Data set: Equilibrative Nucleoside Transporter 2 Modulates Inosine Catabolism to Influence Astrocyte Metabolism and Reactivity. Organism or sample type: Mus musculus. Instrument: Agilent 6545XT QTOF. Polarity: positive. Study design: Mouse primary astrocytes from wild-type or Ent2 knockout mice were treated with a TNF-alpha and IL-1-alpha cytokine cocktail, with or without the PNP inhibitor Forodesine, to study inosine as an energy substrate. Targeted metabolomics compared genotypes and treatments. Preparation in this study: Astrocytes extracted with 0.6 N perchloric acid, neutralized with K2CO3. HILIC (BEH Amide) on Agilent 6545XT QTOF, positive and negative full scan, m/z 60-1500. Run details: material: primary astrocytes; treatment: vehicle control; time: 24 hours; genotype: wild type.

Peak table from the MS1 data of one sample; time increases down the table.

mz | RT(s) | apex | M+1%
97.065 | 768 | 1.3e3 | -
228.194 | 768 | 2.6e2 | -
196.169 | 769 | 1.3e3 | -
169.085 | 769 | 6.9e2 | -
108.080 | 769 | 3.4e2 | -
179.105 | 770 | 3.3e2 | -
241.002 | 770 | 8.1e2 | -
119.086 | 770 | 4.2e2 | -
181.123 | 770 | 4.1e2 | -
429.238 | 770 | 3.2e2 | -
345.129 | 771 | 3.5e2 | -
100.081 | 771 | 2.8e2 | -
152.070 | 772 | 4.3e2 | -
109.064 | 773 | 6.1e2 | -
110.096 | 773 | 3.7e2 | -
222.112 | 773 | 2.6e2 | -
81.070 | 774 | 9.0e2 | -
211.132 | 774 | 2.8e2 | -
198.197 | 774 | 2.4e2 | -
167.107 | 775 | 9.1e2 | -
329.156 | 776 | 3.4e2 | -
117.110 | 777 | 6.6e2 | -
179.106 | 777 | 3.5e2 | -
85.065 | 777 | 3.3e2 | -
213.992 | 777 | 2.3e2 | -
142.122 | 779 | 4.8e2 | -
82.914 | 779 | 3.2e2 | -
195.122 | 780 | 3.1e2 | -
111.044 | 780 | 3.3e2 | -
222.112 | 781 | 3.0e2 | -
195.138 | 782 | 5.2e2 | -
239.211 | 782 | 3.1e2 | -
79.054 | 782 | 4.0e2 | -
266.865 | 782 | 3.1e2 | -
128.070 | 783 | 3.1e2 | -
211.133 | 784 | 2.7e2 | -
157.169 | 784 | 3.8e2 | -
138.066 | 785 | 1.5e3 | -
169.133 | 785 | 2.6e2 | -
139.094 | 785 | 3.6e2 | -
83.050 | 786 | 4.4e2 | -
123.055 | 786 | 4.1e2 | -
112.076 | 786 | 3.8e2 | -
108.044 | 787 | 3.6e2 | -
265.003 | 787 | 3.3e2 | -
132.076 | 788 | 2.7e2 | -
141.091 | 788 | 5.7e2 | -
111.044 | 788 | 4.0e2 | -
181.123 | 789 | 3.7e2 | -
82.914 | 790 | 3.2e2 | -
185.117 | 791 | 2.6e2 | -
214.179 | 791 | 5.3e2 | -
288.288 | 791 | 3.6e2 | -
108.080 | 791 | 3.0e2 | -
105.954 | 792 | 5.1e2 | -
393.286 | 793 | 4.5e2 | -
222.113 | 794 | 2.9e2 | -
122.096 | 794 | 4.9e2 | -
253.227 | 796 | 4.4e2 | -
109.064 | 797 | 4.1e2 | -
111.044 | 797 | 3.7e2 | -
155.069 | 797 | 4.6e2 | -
110.096 | 797 | 4.0e2 | -
74.096 | 797 | 3.6e2 | -
113.046 | 797 | 3.2e2 | -
429.240 | 797 | 2.9e2 | -
130.142 | 798 | 3.7e2 | -
112.076 | 798 | 2.9e2 | -
123.116 | 798 | 5.6e2 | -
463.317 | 798 | 3.1e2 | -
124.025 | 798 | 2.7e2 | -
239.212 | 799 | 3.3e2 | -
304.898 | 799 | 2.8e2 | -
345.129 | 799 | 2.8e2 | -
157.086 | 800 | 2.9e2 | -
83.050 | 801 | 4.1e2 | -
118.122 | 801 | 3.5e2 | -
112.095 | 801 | 4.0e2 | -
449.358 | 801 | 2.7e2 | -
109.064 | 802 | 3.8e2 | -
100.083 | 802 | 2.9e2 | -
124.086 | 803 | 5.2e2 | -
77.038 | 803 | 4.3e2 | -
96.080 | 803 | 4.1e2 | -
181.123 | 803 | 4.0e2 | -
137.097 | 803 | 3.7e2 | -
124.076 | 804 | 4.4e2 | -
127.074 | 805 | 6.6e2 | -
108.080 | 805 | 2.7e2 | -
193.121 | 805 | 2.5e2 | -
139.094 | 805 | 3.7e2 | -
463.316 | 806 | 2.4e2 | -
55.054 | 806 | 4.5e2 | -
155.107 | 806 | 3.4e2 | -
118.122 | 806 | 3.2e2 | -
413.265 | 806 | 2.9e2 | -
265.002 | 807 | 3.8e2 | -
425.361 | 808 | 2.9e2 | -
81.913 | 808 | 4.1e2 | -
85.065 | 809 | 4.6e2 | -
447.343 | 810 | 3.6e2 | -
123.055 | 810 | 3.0e2 | -
214.179 | 811 | 3.7e2 | -
198.196 | 811 | 3.5e2 | -
211.134 | 811 | 3.1e2 | -
290.882 | 812 | 2.4e2 | -
137.097 | 813 | 4.1e2 | -
222.113 | 813 | 3.3e2 | -
136.062 | 813 | 3.2e2 | -
109.064 | 814 | 4.7e2 | -
463.316 | 814 | 3.0e2 | -
239.211 | 814 | 3.0e2 | -
118.122 | 815 | 3.8e2 | -
437.097 | 815 | 3.1e2 | -
123.055 | 816 | 2.8e2 | -
184.180 | 817 | 2.3e2 | -
55.054 | 818 | 3.9e2 | -
107.086 | 818 | 3.3e2 | -
157.086 | 819 | 4.1e2 | -
93.070 | 819 | 3.6e2 | -
391.283 | 819 | 3.1e2 | -
112.076 | 819 | 3.1e2 | -
112.095 | 820 | 3.6e2 | -
111.044 | 820 | 3.5e2 | -
447.343 | 821 | 3.3e2 | -
181.124 | 822 | 3.3e2 | -
141.091 | 822 | 3.7e2 | -
125.071 | 823 | 5.2e2 | -
152.070 | 823 | 3.6e2 | -
214.179 | 824 | 3.6e2 | -
107.086 | 824 | 2.3e2 | -
85.065 | 825 | 3.1e2 | -
122.096 | 826 | 4.2e2 | -
112.076 | 826 | 3.8e2 | -
83.049 | 826 | 3.1e2 | -
119.086 | 827 | 4.0e2 | -
81.913 | 827 | 2.8e2 | -
157.086 | 827 | 2.4e2 | -
139.051 | 827 | 3.1e2 | -
113.115 | 828 | 2.7e2 | -
162.899 | 829 | 2.4e2 | -
137.096 | 829 | 3.7e2 | -
253.227 | 829 | 3.5e2 | -
82.065 | 830 | 5.4e2 | -
79.054 | 831 | 3.9e2 | -
118.122 | 831 | 3.2e2 | -
143.117 | 832 | 5.9e2 | -
184.180 | 832 | 2.9e2 | -
234.917 | 832 | 2.9e2 | -
237.195 | 833 | 5.2e2 | -
113.115 | 833 | 2.9e2 | -
391.283 | 834 | 3.2e2 | -
345.129 | 834 | 2.7e2 | -
393.285 | 836 | 3.5e2 | -
169.133 | 837 | 2.9e2 | -
55.054 | 837 | 3.7e2 | -
124.076 | 837 | 3.3e2 | -
81.913 | 838 | 3.5e2 | -
214.179 | 839 | 2.7e2 | -
77.038 | 839 | 3.4e2 | -
139.094 | 840 | 4.8e2 | -
391.283 | 840 | 2.9e2 | -
109.101 | 842 | 3.6e2 | -
262.981 | 843 | 3.2e2 | -
485.428 | 843 | 2.5e2 | -
288.288 | 844 | 3.7e2 | -
156.139 | 844 | 3.1e2 | -
234.917 | 844 | 2.8e2 | -
129.102 | 846 | 8.4e2 | -
74.096 | 846 | 6.6e2 | -
73.084 | 846 | 3.0e2 | -
184.180 | 849 | 3.0e2 | -
113.115 | 850 | 2.9e2 | -
393.285 | 850 | 3.5e2 | -
180.978 | 850 | 2.6e2 | -
96.080 | 851 | 4.9e2 | -
143.117 | 853 | 3.2e2 | -
77.038 | 853 | 4.4e2 | -
399.346 | 854 | 3.1e2 | -
112.095 | 855 | 4.2e2 | -
91.054 | 855 | 3.1e2 | -
391.283 | 855 | 2.6e2 | -
241.002 | 857 | 2.9e2 | -
99.973 | 858 | 3.7e2 | -
234.917 | 858 | 2.8e2 | -
372.829 | 859 | 2.9e2 | -
194.117 | 859 | 3.4e2 | -
152.070 | 860 | 2.8e2 | -
73.084 | 861 | 3.6e2 | -
110.071 | 861 | 3.1e2 | -
122.096 | 861 | 3.0e2 | -
99.972 | 864 | 4.5e2 | -
120.982 | 867 | 3.5e2 | -
75.091 | 867 | 3.1e2 | -
112.095 | 868 | 3.7e2 | -
109.101 | 868 | 3.3e2 | -
125.071 | 869 | 2.9e2 | -
104.106 | 870 | 1.1e3 | -
109.064 | 870 | 3.0e2 | -
73.084 | 870 | 2.7e2 | -
